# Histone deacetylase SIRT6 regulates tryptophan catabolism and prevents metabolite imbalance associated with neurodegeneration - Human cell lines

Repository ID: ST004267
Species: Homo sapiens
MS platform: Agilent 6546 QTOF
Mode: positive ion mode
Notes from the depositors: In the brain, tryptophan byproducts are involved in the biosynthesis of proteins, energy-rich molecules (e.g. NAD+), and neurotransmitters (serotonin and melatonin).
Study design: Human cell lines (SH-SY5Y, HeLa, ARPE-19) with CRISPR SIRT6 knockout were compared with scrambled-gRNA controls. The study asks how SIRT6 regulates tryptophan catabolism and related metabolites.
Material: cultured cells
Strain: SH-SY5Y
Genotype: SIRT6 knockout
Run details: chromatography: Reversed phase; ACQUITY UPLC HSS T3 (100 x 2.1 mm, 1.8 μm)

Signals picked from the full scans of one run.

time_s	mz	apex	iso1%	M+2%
107	681.119	4.3e5	26	13
107	659.137	4.2e5	27	13
107	703.101	3.3e5	26	-
107	615.174	2.9e5	26	-
107	725.083	1.8e5	-	-
108	118.087	1.2e7	6	1
108	204.123	8.7e6	10	1
108	72.081	1.3e6	5	-
109	215.016	3.7e6	8	2
109	198.037	2.2e6	7	-
109	236.998	8.7e5	8	-
109	176.055	5.9e5	-	-
109	293.134	4.8e5	-	-
109	544.081	3.6e5	-	-
109	566.062	2.9e5	19	-
109	220.019	2.9e5	8	-
109	230.990	2.6e5	-	-
109	214.011	2.2e5	-	-
109	258.980	2.1e5	-	-
111	131.118	5.3e6	7	-
111	150.058	1.1e6	6	-
111	198.089	2.8e5	8	-
111	114.091	2.5e5	-	-
113	130.050	7.8e6	6	1
113	152.032	4.7e6	6	1
113	281.074	1.0e6	12	-
113	259.092	8.0e5	12	-
113	174.013	6.6e5	6	-
113	135.003	5.5e5	4	-
113	303.056	5.4e5	-	-
113	209.990	3.9e5	7	33
113	325.038	3.4e5	-	-
113	231.972	3.1e5	-	-
113	113.021	2.8e5	-	-
113	702.990	1.8e5	18	-
113	168.005	1.8e5	-	-
113	382.996	1.5e5	-	-
114	344.058	1.8e6	13	3
114	322.076	6.8e5	13	-
114	428.036	5.1e5	13	-
114	366.040	4.7e5	14	-
114	450.018	3.8e5	15	3
114	388.022	1.9e5	15	-
114	471.999	1.7e5	-	-
117	508.002	9.4e5	14	3
117	327.079	8.0e5	13	-
117	212.053	6.2e5	-	-
117	305.097	3.5e5	14	-
117	190.071	2.4e5	-	-
118	147.076	1.7e6	7	1
118	148.060	3.1e5	-	-
118	132.102	2.9e5	6	-
118	120.065	2.0e5	5	-
119	184.073	1.9e6	6	1
119	529.984	1.0e6	13	4
119	258.110	1.5e5	9	-
121	551.966	9.4e5	13	4
121	573.948	5.5e5	14	4
121	484.275	2.2e5	29	5
121	129.102	1.6e5	-	-
122	595.930	3.3e5	14	4
122	206.055	3.1e5	6	-
124	80.948	3.4e5	-	-
124	217.068	1.5e5	-	-
126	188.175	3.4e5	11	-
126	167.093	3.2e5	-	-
126	256.081	3.0e5	-	-
126	347.024	2.5e5	-	-
126	194.048	2.2e5	-	-
126	64.015	1.8e5	-	-
127	141.066	1.4e6	7	-
127	370.052	6.8e5	13	-
127	136.062	4.6e5	-	-
127	392.033	2.2e5	-	-
128	160.133	4.4e6	9	-
128	348.070	2.6e6	13	3
128	332.561	8.3e5	25	-
129	664.117	7.1e6	25	6
129	686.098	2.7e6	24	6
129	708.079	6.7e5	25	6
129	675.106	5.7e5	55	-
129	101.003	5.1e5	-	-
129	189.123	3.4e5	-	-
129	697.088	3.0e5	53	-
129	686.598	3.0e5	-	-
129	162.076	1.6e5	-	-
131	118.087	3.6e7	11	1
131	72.081	7.6e6	5	-
131	123.055	9.4e5	7	-
131	140.068	6.2e5	7	-
131	196.100	4.4e5	-	-
131	361.182	3.2e5	19	-
131	235.165	1.7e5	-	-
131	145.037	1.7e5	-	-
131	625.080	1.5e5	-	-
132	338.101	5.4e5	-	-
132	148.097	5.3e5	7	-
132	192.159	5.2e5	11	-
132	200.175	3.2e5	11	6
132	203.139	2.3e5	-	-
132	971.198	1.9e5	-	-
132	993.180	1.6e5	-	-
133	204.124	1.7e7	10	1
133	150.058	7.4e6	6	4
133	230.186	1.8e5	12	-
134	615.174	3.3e6	25	11
134	170.081	1.1e6	10	-
134	920.241	3.2e5	39	-
134	133.032	2.8e5	6	5
134	219.097	2.8e5	10	25
134	363.154	2.6e5	22	-
134	922.253	2.3e5	38	21
134	313.175	2.1e5	20	-
134	104.053	1.8e5	6	-
134	248.149	1.6e5	15	-
136	308.092	1.7e7	12	4
136	182.081	9.7e6	10	1
136	613.158	1.1e6	27	-
136	637.155	7.5e5	26	13
136	165.054	3.6e5	11	-
136	815.085	2.2e5	26	10
136	268.103	2.2e5	14	-
136	136.075	2.1e5	10	-
137	86.096	7.9e6	-	-
137	307.083	3.7e5	-	-
137	635.140	3.5e5	27	-
137	837.067	3.1e5	26	12
138	330.073	2.2e6	14	5
138	346.046	2.7e5	13	13
138	859.049	2.6e5	27	12
138	659.137	1.5e5	26	14
139	147.076	6.5e5	-	-
139	529.984	6.1e5	13	-
139	352.054	3.7e5	14	6
139	204.063	3.5e5	13	-
141	132.104	3.9e7	-	-
141	639.096	3.9e5	19	5
141	551.966	3.6e5	15	4
141	220.037	1.8e5	12	9
141	374.036	1.6e5	14	-
142	133.106	1.3e7	8	1
142	86.097	1.3e7	6	-
142	154.084	2.3e6	7	1
142	263.196	1.3e6	13	2
142	285.178	6.0e5	15	-
142	184.073	4.3e5	-	-
142	116.070	3.3e5	-	-
142	263.160	2.1e5	14	-
142	169.058	2.1e5	-	-
143	176.065	7.2e5	7	-
143	329.142	2.6e5	-	-
144	170.057	2.8e5	9	8
144	305.170	1.8e5	16	-
146	334.196	1.5e5	18	-
147	162.997	8.5e5	5	-
147	141.016	3.5e5	-	-
147	303.006	3.0e5	11	-
147	316.074	2.6e5	13	-
147	281.024	2.2e5	-	-
147	282.190	1.8e5	-	-
147	324.987	1.5e5	-	-
148	262.164	6.3e5	14	-
148	101.023	5.8e5	5	-
148	173.078	3.0e5	-	-
149	185.042	2.2e5	-	-
151	146.081	2.1e5	18	-
151	168.063	1.9e5	11	-
152	218.140	2.5e7	15	2
152	240.120	3.1e5	13	-
156	350.101	8.7e5	15	6
156	372.083	2.3e5	16	7
157	148.060	2.1e5	-	-
158	262.164	1.3e6	14	2
158	189.123	1.5e5	10	-
159	221.092	3.5e5	14	-
159	294.154	2.3e5	17	-
161	203.008	2.3e5	-	-
161	312.120	2.2e5	16	-
162	122.096	2.3e5	10	-
166	271.074	1.0e6	14	5
167	80.948	2.6e5	-	-
168	210.196	2.7e5	14	-
169	240.084	1.5e5	-	-
174	177.102	3.8e5	13	-
174	160.075	1.5e5	15	-
178	247.128	9.1e5	12	2
178	186.112	2.0e5	-	-
182	164.037	1.6e5	-	-
183	162.112	2.0e5	9	-
187	194.048	3.3e5	8	-
187	216.030	2.8e5	8	5
187	157.083	2.1e5	7	-
187	281.113	1.7e5	19	-
187	132.076	1.6e5	6	-
191	115.039	6.3e6	6	1
191	155.031	1.9e6	6	1
191	133.049	1.2e6	6	1
191	87.044	1.1e6	5	-
191	309.055	1.1e6	12	2
191	177.013	1.0e6	6	1
